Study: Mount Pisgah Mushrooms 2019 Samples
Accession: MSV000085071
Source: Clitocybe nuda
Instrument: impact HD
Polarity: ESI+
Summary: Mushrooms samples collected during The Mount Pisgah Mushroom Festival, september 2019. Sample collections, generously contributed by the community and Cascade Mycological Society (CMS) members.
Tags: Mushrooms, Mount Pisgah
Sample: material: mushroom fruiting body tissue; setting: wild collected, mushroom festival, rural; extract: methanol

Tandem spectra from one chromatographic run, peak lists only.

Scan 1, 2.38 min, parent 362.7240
70.030(15)
84.048(8)
86.064(12)
110.042(14)
116.042(13)
120.053(14)
129.076(14)
171.091(14)
177.128(23)
191.126(9)
213.106(10)
217.100(15)
261.017(9)
267.120(10)
269.195(45)
294.203(8)
305.190(57)
305.691(14)
314.196(12)
314.697(8)
361.167(100)
362.723(77)

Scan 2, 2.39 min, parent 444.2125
70.031(9)
86.064(13)
110.042(11)
116.043(10)
127.006(44)
129.076(16)
187.087(21)
216.079(10)
219.062(15)
251.106(31)
269.117(13)
291.103(10)
309.114(67)
310.119(12)
325.146(8)
341.143(99)
342.146(22)
343.157(67)
344.161(10)
400.218(27)
402.234(100)
403.237(12)

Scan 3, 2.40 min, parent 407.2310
86.064(19)
96.014(7)
110.042(7)
128.081(7)
164.084(51)
165.087(7)
168.080(10)
194.097(14)
196.113(23)
210.094(20)
212.109(41)
230.121(100)
231.125(14)
245.169(8)
258.118(11)
277.177(7)
323.185(92)
324.188(18)
353.197(23)
371.207(27)
372.213(7)
389.220(8)

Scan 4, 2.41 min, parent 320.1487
70.031(75)
84.012(9)
84.049(13)
86.064(18)
110.042(21)
112.057(8)
116.042(9)
120.053(26)
125.998(8)
127.005(10)
127.060(100)
129.076(22)
130.024(10)
136.050(8)
155.058(29)
159.089(7)
175.097(7)
179.005(14)
185.078(13)
196.113(10)
238.085(11)
263.124(35)

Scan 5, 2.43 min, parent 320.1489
70.031(79)
84.049(13)
84.996(9)
86.064(27)
110.043(25)
116.044(11)
118.058(9)
120.053(30)
125.998(17)
127.006(14)
127.060(100)
129.075(27)
130.023(10)
155.058(22)
159.089(11)
170.054(8)
179.005(17)
185.076(23)
196.112(10)
238.084(25)
263.123(36)
282.074(10)

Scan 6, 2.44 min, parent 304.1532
70.031(4)
72.047(12)
84.048(4)
86.065(11)
110.042(7)
118.037(4)
129.076(5)
130.038(7)
132.055(14)
132.075(6)
143.092(4)
144.056(15)
146.035(37)
146.093(3)
147.039(4)
159.068(29)
169.052(5)
170.038(9)
188.050(100)
189.054(10)
205.077(10)
228.141(3)

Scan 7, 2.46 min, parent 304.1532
70.032(2)
72.047(10)
84.049(3)
86.065(3)
110.042(3)
116.042(2)
118.037(4)
120.053(2)
129.075(3)
130.039(7)
132.055(12)
142.040(4)
144.056(18)
145.058(2)
146.035(31)
147.039(4)
159.068(31)
160.071(3)
170.038(8)
188.050(100)
189.053(10)
205.078(9)

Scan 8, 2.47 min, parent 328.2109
70.031(46)
72.046(6)
84.013(7)
84.049(9)
86.065(32)
91.023(6)
110.043(22)
116.043(13)
119.021(7)
120.053(10)
127.007(8)
129.075(17)
136.050(35)
137.053(6)
144.020(6)
156.054(6)
169.111(16)
183.128(13)
215.120(100)
216.124(9)
229.137(44)
230.138(7)

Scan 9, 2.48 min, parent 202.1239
69.002(7)
70.031(9)
77.005(8)
84.048(11)
86.064(15)
88.008(100)
91.024(14)
95.017(8)
103.025(7)
105.039(8)
109.070(6)
117.042(6)
120.054(17)
123.055(8)
130.038(8)
154.135(6)
158.093(13)
171.066(6)
172.072(17)
173.049(8)
185.051(7)
200.069(34)

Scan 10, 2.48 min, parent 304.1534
70.031(8)
72.046(22)
84.049(16)
86.064(17)
110.043(14)
116.043(8)
129.076(20)
130.038(19)
132.055(43)
132.075(17)
142.040(13)
143.094(10)
144.056(32)
145.057(7)
146.035(42)
157.110(8)
159.068(84)
160.071(11)
170.038(21)
188.050(100)
189.054(12)
205.078(9)

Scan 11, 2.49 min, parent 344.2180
70.031(19)
72.046(11)
84.049(32)
86.065(31)
110.042(12)
112.058(28)
114.074(6)
116.043(10)
120.054(10)
127.006(10)
129.075(19)
130.060(71)
132.076(8)
158.068(16)
169.074(7)
171.101(6)
172.086(9)
187.087(7)
189.114(100)
190.117(6)
200.110(7)
201.103(9)

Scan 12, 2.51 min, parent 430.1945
86.065(9)
116.043(10)
127.006(26)
145.018(12)
173.070(9)
185.077(49)
186.084(31)
187.086(6)
201.068(7)
263.107(23)
264.108(6)
281.118(39)
282.120(7)
291.102(17)
299.129(7)
309.115(32)
310.118(6)
327.126(53)
328.129(11)
386.202(100)
387.205(24)
388.203(7)

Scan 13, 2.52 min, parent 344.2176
70.031(37)
84.013(13)
84.048(39)
86.065(100)
110.042(50)
112.058(23)
116.043(58)
120.053(35)
129.076(62)
130.060(20)
136.050(14)
154.136(13)
156.053(15)
158.069(18)
175.098(26)
183.128(24)
189.114(23)
199.160(18)
200.108(22)
215.122(16)
229.137(22)
264.153(14)

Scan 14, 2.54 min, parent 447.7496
70.031(34)
86.065(66)
102.025(16)
120.053(20)
129.076(28)
145.036(24)
155.058(23)
169.112(18)
187.086(15)
197.109(20)
201.105(16)
203.083(17)
215.121(82)
243.117(29)
263.123(15)
278.152(52)
326.681(100)
327.182(50)
336.194(21)
342.167(16)
353.221(23)
411.254(14)

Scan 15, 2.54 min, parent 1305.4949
389.165(4)
407.182(3)
416.173(3)
425.185(7)
488.214(3)
523.292(3)
557.302(5)
612.327(3)
661.299(3)
673.328(4)
683.337(3)
709.356(3)
717.343(3)
730.370(3)
743.370(3)
894.514(4)
1245.978(3)
1296.486(7)
1297.010(5)
1297.493(5)
1297.979(3)
1305.497(100)

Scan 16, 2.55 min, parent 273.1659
68.015(7)
70.031(3)
84.012(39)
84.049(3)
84.997(2)
86.065(2)
96.014(8)
102.025(3)
110.041(3)
113.042(8)
114.027(100)
115.029(6)
127.085(3)
129.075(2)
130.023(82)
131.026(4)
142.025(62)
143.028(4)
158.035(3)
159.053(15)
182.133(4)
210.130(4)

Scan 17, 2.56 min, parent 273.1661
68.015(11)
70.031(3)
84.012(37)
84.049(4)
84.997(2)
96.014(9)
102.026(3)
110.042(3)
113.043(9)
114.027(100)
115.030(6)
127.085(4)
129.075(3)
130.023(69)
131.026(5)
142.025(55)
143.029(4)
158.035(2)
159.053(13)
182.133(3)
210.131(4)
229.114(2)

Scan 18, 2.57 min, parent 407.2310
70.031(11)
84.049(9)
86.064(19)
110.042(12)
116.042(8)
120.053(27)
129.076(14)
136.051(8)
164.084(55)
169.111(18)
194.097(12)
196.113(12)
197.109(13)
210.094(18)
212.109(28)
230.122(59)
231.124(8)
277.177(11)
323.185(100)
324.188(20)
353.198(15)
371.207(14)

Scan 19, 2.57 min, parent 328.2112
70.031(73)
72.047(22)
84.013(12)
84.049(29)
86.065(62)
104.077(56)
110.042(38)
116.042(16)
120.053(30)
129.075(45)
130.038(13)
132.054(12)
152.120(46)
159.068(13)
169.111(58)
183.128(17)
185.079(15)
185.144(22)
197.108(15)
215.121(100)
229.135(19)
326.195(16)

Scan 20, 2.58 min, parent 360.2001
70.031(70)
72.047(26)
84.048(22)
86.064(39)
98.029(12)
102.026(11)
110.042(28)
116.043(52)
120.054(81)
127.060(16)
129.076(40)
132.076(20)
136.050(11)
158.093(10)
170.038(27)
195.092(10)
199.087(10)
201.103(12)
217.115(56)
218.119(10)
263.123(100)
264.127(15)

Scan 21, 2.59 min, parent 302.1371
70.031(4)
114.027(8)
115.027(2)
116.043(7)
117.030(2)
125.044(3)
129.076(1)
130.039(14)
131.043(1)
132.055(37)
133.058(3)
142.040(9)
143.046(1)
144.056(10)
153.078(2)
159.068(100)
160.072(9)
170.038(19)
171.050(2)
172.054(2)
257.113(2)
285.109(5)

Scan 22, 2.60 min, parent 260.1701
70.031(2)
71.051(2)
84.049(3)
84.997(100)
86.000(4)
86.065(3)
97.036(3)
103.026(2)
110.042(3)
115.048(2)
116.044(2)
120.054(7)
129.051(2)
129.076(2)
130.038(2)
144.077(10)
148.025(1)
152.120(1)
198.128(3)
199.079(2)
201.092(16)
260.171(10)

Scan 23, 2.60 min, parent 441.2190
70.031(11)
86.065(21)
120.053(9)
164.084(44)
173.070(8)
183.128(8)
185.072(13)
194.097(11)
196.114(19)
212.085(11)
212.109(29)
213.069(22)
229.137(11)
230.122(100)
231.124(13)
244.080(17)
292.106(10)
357.171(88)
358.175(21)
387.184(21)
405.195(34)
423.207(9)

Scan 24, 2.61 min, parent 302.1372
70.031(4)
114.027(9)
115.027(2)
116.043(7)
117.030(2)
118.037(1)
125.044(3)
127.060(2)
130.039(14)
132.055(37)
133.058(3)
142.040(9)
143.044(1)
144.056(9)
153.079(5)
159.068(100)
160.071(9)
170.038(19)
171.049(2)
172.054(3)
257.113(1)
285.109(4)

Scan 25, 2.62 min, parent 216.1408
71.052(1)
74.027(48)
75.030(1)
86.068(1)
91.023(1)
102.025(100)
103.027(3)
120.054(3)
127.006(2)
127.087(2)
155.083(3)
170.131(14)

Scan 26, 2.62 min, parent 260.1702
71.051(2)
84.014(1)
84.049(2)
84.997(100)
86.000(4)
86.064(2)
110.042(2)
111.053(1)
117.064(2)
120.053(4)
144.077(8)
161.074(1)
170.132(2)
198.129(2)
201.093(14)
202.097(1)
213.142(1)
230.111(1)
260.171(10)

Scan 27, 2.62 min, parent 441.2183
70.031(29)
86.065(34)
120.054(17)
129.076(13)
155.058(13)
164.085(58)
169.111(44)
183.128(17)
185.072(28)
197.109(20)
212.085(25)
212.109(34)
213.068(32)
229.137(13)
230.122(100)
231.124(13)
244.081(19)
272.146(20)
357.171(88)
358.175(23)
387.183(21)
405.193(28)

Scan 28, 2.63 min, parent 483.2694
70.031(58)
86.064(77)
129.076(67)
155.058(66)
157.110(100)
169.112(50)
171.091(52)
183.128(93)
185.077(89)
185.107(56)
197.109(44)
199.087(48)
211.125(64)
215.119(45)
230.121(59)
238.103(71)
256.113(78)
283.162(55)
293.136(73)
442.233(68)
443.239(65)
468.288(79)

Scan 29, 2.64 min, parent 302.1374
70.031(8)
84.049(3)
86.065(4)
110.043(3)
114.026(9)
115.027(2)
116.043(6)
125.044(5)
127.060(6)
130.039(12)
132.055(37)
133.058(3)
142.040(8)
143.093(3)
144.056(10)
144.077(6)
159.068(100)
160.071(7)
170.038(19)
171.048(3)
172.053(3)
285.110(4)

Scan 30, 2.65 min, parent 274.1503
68.015(9)
84.012(23)
84.049(3)
86.065(2)
96.014(11)
102.025(4)
110.042(1)
111.052(1)
114.027(100)
115.030(7)
120.054(5)
129.076(2)
130.024(5)
132.040(2)
142.025(28)
143.028(1)
160.037(30)
170.038(22)
171.040(3)
202.067(2)
215.027(2)
228.142(1)

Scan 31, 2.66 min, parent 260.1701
70.030(13)
84.012(8)
84.049(17)
84.996(100)
86.065(14)
88.007(8)
91.024(10)
97.034(8)
107.019(7)
110.044(13)
120.054(22)
130.038(7)
132.056(7)
144.077(11)
152.120(9)
170.133(10)
171.031(11)
184.054(8)
198.129(37)
199.066(35)
201.092(17)
260.169(9)

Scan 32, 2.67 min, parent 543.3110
86.064(22)
116.043(31)
143.093(100)
159.053(22)
171.091(86)
173.106(16)
197.146(37)
212.121(20)
215.120(27)
225.142(17)
228.117(25)
240.117(34)
297.142(29)
311.159(98)
312.162(19)
315.154(31)
329.170(33)
382.237(46)
400.248(34)
410.233(72)
411.236(18)
428.244(23)

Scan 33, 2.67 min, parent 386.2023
70.031(9)
86.065(9)
110.042(12)
125.069(14)
127.006(75)
129.076(12)
145.019(28)
171.081(14)
189.092(8)
196.114(8)
227.110(30)
229.138(12)
245.122(56)
246.126(9)
251.106(12)
265.123(41)
266.126(7)
281.118(38)
283.134(100)
284.137(16)
342.211(49)
343.212(10)

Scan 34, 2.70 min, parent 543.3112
86.065(39)
116.043(39)
129.075(22)
143.093(100)
157.110(24)
159.054(27)
169.112(28)
171.091(90)
173.106(22)
197.109(30)
197.145(24)
201.103(29)
215.121(31)
228.116(23)
240.118(32)
297.143(22)
311.159(77)
315.154(28)
329.171(28)
382.236(39)
400.248(24)
410.232(52)

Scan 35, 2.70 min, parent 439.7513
70.030(10)
86.065(31)
116.042(10)
157.110(100)
158.113(12)
164.085(9)
169.111(16)
181.076(16)
185.107(35)
209.073(14)
214.101(10)
229.137(12)
230.121(12)
255.129(9)
272.157(11)
283.163(23)
336.192(10)
357.171(41)
371.231(14)
405.195(12)
437.230(44)
438.232(12)

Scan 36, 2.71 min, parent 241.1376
70.031(8)
94.993(42)
95.054(6)
100.046(75)
101.049(5)
110.042(3)
113.006(20)
123.053(2)
128.044(100)
129.047(7)
139.097(2)
140.082(6)
158.092(2)
166.101(3)
179.097(9)
184.113(2)
196.150(3)
197.108(11)
209.110(5)
223.068(3)
223.127(3)
241.138(7)

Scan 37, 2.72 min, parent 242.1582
70.031(6)
95.055(7)
100.046(70)
101.049(3)
105.041(1)
112.083(2)
121.074(2)
122.070(2)
123.053(5)
128.044(100)
129.047(5)
138.066(2)
138.102(2)
140.082(10)
149.072(1)
158.094(4)
166.063(1)
166.100(5)
184.112(5)
196.150(2)
209.109(14)
227.122(2)

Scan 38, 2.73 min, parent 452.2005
70.031(7)
84.012(7)
86.065(11)
99.026(36)
110.042(7)
120.053(27)
127.023(13)
129.076(8)
130.024(37)
145.036(100)
146.039(8)
153.042(22)
177.011(26)
177.996(8)
181.039(13)
195.023(8)
199.052(38)
229.138(8)
256.079(8)
274.090(8)
279.156(12)
391.104(9)

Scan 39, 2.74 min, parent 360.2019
70.031(16)
84.049(9)
86.065(100)
87.067(7)
110.041(8)
116.042(19)
120.054(20)
129.075(12)
132.076(25)
141.077(18)
156.078(10)
166.063(16)
169.112(12)
183.091(20)
187.086(12)
201.104(73)
202.108(8)
212.073(19)
217.115(7)
229.101(20)
247.112(28)
263.125(20)

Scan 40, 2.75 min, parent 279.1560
86.065(14)
93.039(2)
103.025(10)
120.053(100)
121.057(8)
166.064(3)

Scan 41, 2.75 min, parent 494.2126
85.033(4)
86.065(5)
109.072(7)
115.988(18)
120.053(9)
133.075(19)
143.987(21)
151.088(28)
161.999(100)
163.001(7)
163.996(4)
169.076(4)
169.100(33)
183.129(4)
201.105(4)
227.092(14)
244.120(8)
245.104(30)
246.108(5)
348.137(15)
365.164(10)
419.177(16)

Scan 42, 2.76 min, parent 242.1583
70.031(7)
84.048(2)
86.065(4)
94.995(2)
95.056(6)
100.046(80)
101.049(4)
110.042(2)
121.073(2)
123.053(5)
128.044(100)
129.048(6)
138.102(3)
140.081(8)
158.095(4)
166.101(6)
184.111(7)
196.151(2)
209.109(12)
225.105(2)
227.122(3)
230.033(4)

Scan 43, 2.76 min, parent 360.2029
70.031(29)
84.049(10)
86.065(100)
110.043(14)
116.044(25)
120.053(28)
129.076(17)
132.076(21)
141.077(22)
154.135(16)
155.094(11)
156.079(25)
166.064(15)
169.111(10)
183.091(16)
187.088(9)
201.104(82)
212.073(9)
215.121(20)
229.101(9)
247.112(12)
263.123(17)

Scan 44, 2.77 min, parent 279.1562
86.065(50)
103.025(17)
120.053(100)
123.016(21)
130.039(9)
131.023(19)
132.019(21)
137.034(16)
147.020(34)
149.036(27)
161.038(86)
162.040(12)
164.048(23)
165.033(16)
166.064(14)
175.017(11)
175.054(17)
193.029(20)
215.101(10)
217.104(18)
234.132(41)
236.148(12)

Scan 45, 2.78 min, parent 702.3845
143.093(10)
169.111(19)
171.090(12)
183.128(20)
197.109(24)
211.125(23)
226.101(17)
272.146(100)
273.149(19)
311.159(26)
315.155(13)
329.171(13)
382.237(13)
400.248(18)
410.233(34)
411.235(9)
428.244(22)
492.242(23)
589.297(84)
590.300(31)
699.404(14)
702.384(44)

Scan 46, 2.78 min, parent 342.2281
70.031(57)
86.065(48)
94.994(10)
110.042(10)
116.042(30)
120.054(12)
129.075(15)
138.103(14)
183.128(48)
186.055(10)
187.121(8)
202.088(9)
211.125(10)
229.137(100)
230.141(10)
243.153(27)
279.157(16)
283.133(8)
297.166(9)
305.137(9)
323.149(9)
340.209(10)

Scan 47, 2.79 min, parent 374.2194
70.031(8)
84.013(12)
84.049(8)
86.065(100)
102.025(19)
110.042(10)
116.042(14)
120.053(25)
129.075(8)
131.091(7)
132.076(38)
143.093(9)
197.108(55)
198.110(7)
215.120(56)
216.124(6)
225.106(9)
233.149(6)
242.134(9)
243.118(83)
244.121(9)
331.203(6)

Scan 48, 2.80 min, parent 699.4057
70.031(10)
143.093(12)
169.111(27)
171.091(18)
183.128(22)
197.109(32)
211.125(24)
226.101(20)
272.146(100)
273.149(17)
297.143(10)
311.159(34)
315.154(15)
323.160(10)
329.171(13)
382.237(14)
400.248(18)
410.232(32)
428.244(19)
492.242(24)
589.297(94)
590.301(21)

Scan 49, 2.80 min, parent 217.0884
72.996(1)
83.017(38)
84.020(2)
87.013(3)
88.990(2)
95.056(2)
99.014(8)
101.031(16)
111.016(62)
112.022(2)
113.032(21)
127.049(15)
129.028(3)
137.034(5)
155.046(100)
156.050(6)
158.130(2)
170.040(2)
173.059(42)
174.064(4)
199.074(2)
217.089(7)

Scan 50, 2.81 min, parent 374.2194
70.031(14)
84.013(13)
84.048(14)
86.065(100)
102.026(16)
110.043(23)
116.043(33)
120.053(90)
129.075(14)
130.024(7)
130.041(8)
132.076(24)
136.051(11)
159.067(8)
185.078(10)
197.109(45)
198.166(9)
215.120(34)
233.148(12)
234.094(7)
243.117(50)
261.135(7)

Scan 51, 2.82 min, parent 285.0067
65.004(4)
70.031(3)
80.017(3)
84.049(3)
92.018(74)
93.022(6)
94.993(8)
95.055(2)
108.015(100)
109.018(4)
110.032(6)
113.006(2)
116.042(2)
120.029(2)
129.076(6)
129.990(11)
131.988(2)
155.988(85)
156.990(4)
157.986(4)
223.127(3)
267.120(4)

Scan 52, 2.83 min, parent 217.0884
83.017(45)
93.040(4)
99.015(17)
101.030(21)
105.040(5)
107.056(5)
111.015(75)
113.030(23)
117.041(4)
118.037(5)
121.074(5)
127.049(21)
129.026(6)
135.054(4)
137.034(3)
137.070(4)
155.047(100)
156.050(7)
173.058(41)
174.064(5)
199.070(5)
217.090(7)

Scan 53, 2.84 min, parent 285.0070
70.031(45)
84.048(18)
91.023(8)
92.019(30)
94.994(36)
95.055(13)
108.016(57)
109.072(8)
110.041(14)
113.007(13)
127.005(11)
129.076(16)
138.102(9)
155.987(37)
203.135(22)
210.131(18)
221.146(8)
239.161(10)
252.154(100)
253.158(25)
267.119(23)
283.188(11)

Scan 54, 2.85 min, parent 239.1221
71.052(6)
81.037(1)
84.048(1)
94.993(10)
99.050(14)
100.054(1)
103.024(1)
109.073(1)
113.006(3)
120.053(8)
121.057(1)
125.081(1)
127.085(23)
128.088(1)
130.039(1)
132.055(1)
135.063(1)
165.116(1)
170.040(1)
221.110(46)
222.114(6)
239.122(100)

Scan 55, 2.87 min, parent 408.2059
70.031(13)
84.012(11)
84.048(10)
86.065(100)
102.025(21)
110.042(23)
116.042(12)
120.053(72)
129.075(21)
136.050(10)
157.110(34)
166.064(83)
167.068(11)
185.076(10)
215.120(54)
231.096(41)
243.117(18)
277.105(47)
289.090(11)
307.100(20)
362.106(22)
366.178(15)

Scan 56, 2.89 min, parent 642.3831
86.065(16)
129.076(9)
143.093(20)
169.111(10)
171.090(29)
197.109(12)
197.146(13)
215.121(100)
216.124(15)
228.116(9)
229.137(13)
240.118(11)
297.144(16)
300.144(17)
311.159(48)
315.153(19)
329.170(20)
382.236(18)
400.248(19)
410.232(43)
411.236(9)
428.244(26)

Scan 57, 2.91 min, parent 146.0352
65.004(3)
89.007(3)
90.015(5)
91.023(100)
92.027(7)
116.021(1)
117.030(67)
118.037(76)
119.041(7)
146.034(2)

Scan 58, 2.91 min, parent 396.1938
70.031(26)
86.065(50)
95.055(49)
110.043(45)
116.043(23)
120.053(100)
123.053(21)
129.076(24)
136.037(33)
141.068(28)
156.079(23)
162.032(60)
178.112(40)
201.104(69)
208.042(84)
218.122(68)
229.137(21)
236.159(95)
237.162(22)
262.152(60)
364.165(29)
394.224(23)

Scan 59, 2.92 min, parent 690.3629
86.064(21)
159.054(11)
187.050(28)
201.105(13)
215.120(11)
229.101(16)
229.137(33)
263.124(11)
272.145(10)
300.143(32)
301.147(11)
373.127(20)
415.175(22)
429.196(10)
486.216(39)
487.217(16)
599.302(11)
652.380(100)
653.381(37)
687.377(22)
688.356(21)
690.363(18)

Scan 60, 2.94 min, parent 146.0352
65.003(5)
84.012(1)
89.007(4)
90.015(6)
91.023(100)
92.027(7)
117.030(66)
118.037(72)
119.041(5)
146.036(1)

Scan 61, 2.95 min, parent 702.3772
70.030(22)
86.065(31)
116.043(20)
120.053(20)
129.076(22)
183.129(38)
197.111(20)
201.105(17)
211.125(48)
215.121(19)
226.102(25)
227.086(23)
229.137(52)
245.104(16)
263.125(18)
323.158(17)
376.215(17)
589.297(100)
590.299(26)
699.401(18)
700.390(24)
702.381(56)

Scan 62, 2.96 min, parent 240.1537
67.978(1)
69.036(4)
84.049(6)
94.994(100)
95.996(4)
102.062(3)
112.022(3)
113.006(37)
114.010(2)
130.060(1)
223.126(15)
224.130(2)
238.117(5)

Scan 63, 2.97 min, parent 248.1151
67.020(3)
71.052(3)
75.988(3)
81.038(2)
83.053(1)
84.049(1)
86.959(2)
88.974(11)
97.071(4)
99.051(3)
104.971(3)
107.056(3)
109.072(15)
110.076(1)
122.000(4)
127.085(8)
159.061(100)
160.064(9)
161.057(4)
167.083(1)
202.114(1)
232.153(2)
